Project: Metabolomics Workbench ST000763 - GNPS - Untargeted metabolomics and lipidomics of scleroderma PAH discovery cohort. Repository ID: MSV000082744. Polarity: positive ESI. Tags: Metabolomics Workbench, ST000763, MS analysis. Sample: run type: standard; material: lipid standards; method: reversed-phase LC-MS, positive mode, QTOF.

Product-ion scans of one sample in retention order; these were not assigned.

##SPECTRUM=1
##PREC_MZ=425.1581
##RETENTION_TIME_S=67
m/z,norm. int.
365.1440,100
136.9297,22
172.9778,20
253.0134,16
309.0706,16
271.9363,15
216.9096,14
364.8403,13
196.9519,11
239.1516,11
364.9656,9
362.9171,9
362.9252,9
309.0858,7
218.8857,7
362.8238,7
196.9246,6
194.9391,6
END

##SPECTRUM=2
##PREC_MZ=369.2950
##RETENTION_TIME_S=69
m/z,norm. int.
102.1286,100
103.1306,64
197.1349,19
155.0789,15
101.1184,9
84.0761,6
60.0821,5
END

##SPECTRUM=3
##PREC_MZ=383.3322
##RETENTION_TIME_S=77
m/z,norm. int.
383.3374,100
339.0036,29
172.9798,26
278.9693,18
59.0695,18
322.9887,18
174.9188,17
130.9332,15
218.9651,14
112.9255,12
214.9906,11
224.1378,9
366.2149,9
174.9308,7
211.0991,5
201.0544,4
170.9670,4
260.9570,3
END

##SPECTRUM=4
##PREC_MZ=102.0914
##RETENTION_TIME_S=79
m/z,norm. int.
60.0476,100
102.0939,98
60.0837,12
58.0683,5
74.1048,2
72.0441,2
74.1012,1
72.0834,1
58.0758,1
74.0965,1
END

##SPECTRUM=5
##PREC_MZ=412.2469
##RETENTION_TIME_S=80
m/z,norm. int.
100.1138,100
412.2524,90
325.2865,36
220.9373,5
83.0839,3
END

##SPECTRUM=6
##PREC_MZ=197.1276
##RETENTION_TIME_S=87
m/z,norm. int.
155.9753,100
152.9267,76
197.1295,52
113.0323,33
169.8924,30
113.9468,30
137.9060,27
152.0634,23
154.9760,17
54.9417,10
141.0941,6
END

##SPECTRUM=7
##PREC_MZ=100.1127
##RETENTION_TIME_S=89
m/z,norm. int.
55.0574,100
100.1152,73
83.0878,71
53.0440,4
54.8910,1
83.1091,1
END

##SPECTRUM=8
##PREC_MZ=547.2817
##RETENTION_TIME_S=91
m/z,norm. int.
547.2770,100
59.0664,11
248.2002,8
59.0587,2
END

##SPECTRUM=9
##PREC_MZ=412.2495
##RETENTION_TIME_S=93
m/z,norm. int.
412.2503,100
100.1132,54
367.9882,5
352.1794,5
289.8957,5
83.0860,2
351.9146,2
END

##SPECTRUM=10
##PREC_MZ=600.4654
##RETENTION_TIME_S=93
m/z,norm. int.
600.4586,100
415.2467,18
100.1089,3
89.0603,3
133.0843,2
583.4692,1
END

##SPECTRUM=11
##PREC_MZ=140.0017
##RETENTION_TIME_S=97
m/z,norm. int.
98.9754,100
54.9875,40
END

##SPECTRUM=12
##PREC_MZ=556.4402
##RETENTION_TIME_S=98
m/z,norm. int.
556.4373,100
371.2276,27
133.0859,10
177.1139,10
539.3879,4
539.4109,4
89.0587,1
END

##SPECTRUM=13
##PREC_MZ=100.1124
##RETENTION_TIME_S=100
m/z,norm. int.
55.0576,100
100.1138,80
83.0875,76
53.0425,4
END

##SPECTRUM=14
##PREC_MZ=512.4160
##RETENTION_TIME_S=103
m/z,norm. int.
184.0732,100
185.0774,57
512.4169,55
186.0773,36
327.2042,29
494.3453,14
133.0882,11
495.3895,9
327.2876,7
407.2496,4
87.0996,4
125.0006,4
221.1411,3
89.0611,2
177.1174,2
133.0822,2
END

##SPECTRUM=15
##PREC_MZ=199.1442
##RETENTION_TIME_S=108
m/z,norm. int.
157.9754,100
98.9629,49
116.9469,31
199.1447,31
180.9766,27
98.9761,27
126.9670,21
158.0151,19
57.9365,18
157.9540,11
157.0954,11
139.0830,2
END

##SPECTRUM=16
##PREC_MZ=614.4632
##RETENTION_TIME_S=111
m/z,norm. int.
614.4619,100
532.3349,83
473.2683,39
451.2199,25
100.1133,16
554.3236,13
552.3000,4
516.3634,4
429.2274,3
262.0842,3
104.1071,3
327.2936,2
511.2397,2
530.1819,1
498.2728,1
495.2591,1
459.0158,1
288.0473,1
END

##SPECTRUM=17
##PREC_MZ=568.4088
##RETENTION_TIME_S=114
m/z,norm. int.
510.3560,100
184.0733,13
568.4064,13
492.3465,7
104.1075,3
END

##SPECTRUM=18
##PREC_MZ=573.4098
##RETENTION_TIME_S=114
m/z,norm. int.
573.4083,100
59.0627,18
532.3484,4
515.3699,2
104.1058,1
473.2620,1
END

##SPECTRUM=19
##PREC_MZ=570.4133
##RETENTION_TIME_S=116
m/z,norm. int.
512.3632,100
570.4131,22
511.3582,19
540.3168,18
184.0720,10
494.3492,7
104.1091,6
186.0798,4
185.0831,3
329.2853,2
492.2707,1
467.2018,1
328.2911,1
532.3376,1
493.3344,1
END

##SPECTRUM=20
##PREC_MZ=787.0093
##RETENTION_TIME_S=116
m/z,norm. int.
532.3389,100
787.0125,36
473.2650,24
533.3453,6
104.1082,3
END

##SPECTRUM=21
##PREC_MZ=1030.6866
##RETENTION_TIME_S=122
m/z,norm. int.
1030.6871,100
1019.6965,13
1019.7244,5
510.3724,4
1020.7026,4
532.3357,4
510.3453,3
999.4074,3
473.2707,3
104.1049,1
989.3666,1
END

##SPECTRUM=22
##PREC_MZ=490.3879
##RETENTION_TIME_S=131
m/z,norm. int.
490.3825,100
100.1114,40
407.1990,8
88.1141,6
310.1653,4
END

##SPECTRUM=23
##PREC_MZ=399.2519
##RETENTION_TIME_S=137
m/z,norm. int.
399.2463,100
338.9696,84
256.9676,42
299.1668,34
199.0721,18
338.8829,6
296.9618,6
59.0645,5
180.9779,5
236.9431,5
276.9189,5
338.8349,5
232.9409,3
98.9782,2
101.0936,2
339.0142,2
299.1467,1
234.9020,1
END

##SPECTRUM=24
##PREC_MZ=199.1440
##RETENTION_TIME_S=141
m/z,norm. int.
157.9740,100
116.9512,48
98.9620,37
199.1427,35
98.9745,32
57.9356,30
138.9706,23
157.0962,22
138.9655,16
113.9913,15
158.0114,14
157.9490,13
140.0040,8
74.0985,6
139.0063,4
END

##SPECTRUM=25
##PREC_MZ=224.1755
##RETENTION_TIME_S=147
m/z,norm. int.
224.1717,100
165.0484,20
182.1294,14
150.0272,13
122.0369,12
93.0720,5
END

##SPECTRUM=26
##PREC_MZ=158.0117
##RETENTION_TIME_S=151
m/z,norm. int.
98.9775,100
158.0135,27
54.9849,10
END

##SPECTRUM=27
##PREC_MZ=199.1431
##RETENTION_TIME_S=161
m/z,norm. int.
157.9764,100
98.9675,44
180.9773,41
199.1463,40
158.0110,28
98.9796,14
57.9352,10
138.9708,7
57.9420,4
181.0065,4
END

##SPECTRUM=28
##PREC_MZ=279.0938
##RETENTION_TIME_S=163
m/z,norm. int.
279.0947,100
98.9759,61
158.9961,59
159.0332,44
201.0490,29
219.0533,26
149.0236,16
219.0185,12
173.0497,9
219.0877,9
218.9384,4
128.0593,4
219.0963,4
196.9190,3
170.0307,3
152.9134,2
234.8642,2
205.0929,2
END

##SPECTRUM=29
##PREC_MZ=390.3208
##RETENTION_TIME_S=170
m/z,norm. int.
355.2881,100
229.1791,27
201.1482,24
373.2868,12
349.0617,11
88.1137,8
127.1115,6
329.9912,6
57.0720,5
355.0585,5
373.3191,4
137.1321,4
100.1138,4
155.1403,3
307.1796,3
244.9094,3
241.9476,3
226.0338,3
END

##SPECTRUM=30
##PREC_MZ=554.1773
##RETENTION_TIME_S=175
m/z,norm. int.
371.1031,100
355.0714,72
281.0512,28
554.1796,28
266.9988,25
223.0649,25
207.0317,11
537.1552,9
297.0858,8
519.1263,3
445.1101,2
341.0293,2
73.0481,2
519.1483,2
431.9141,2
250.9682,1
445.1396,1
503.1159,1
END
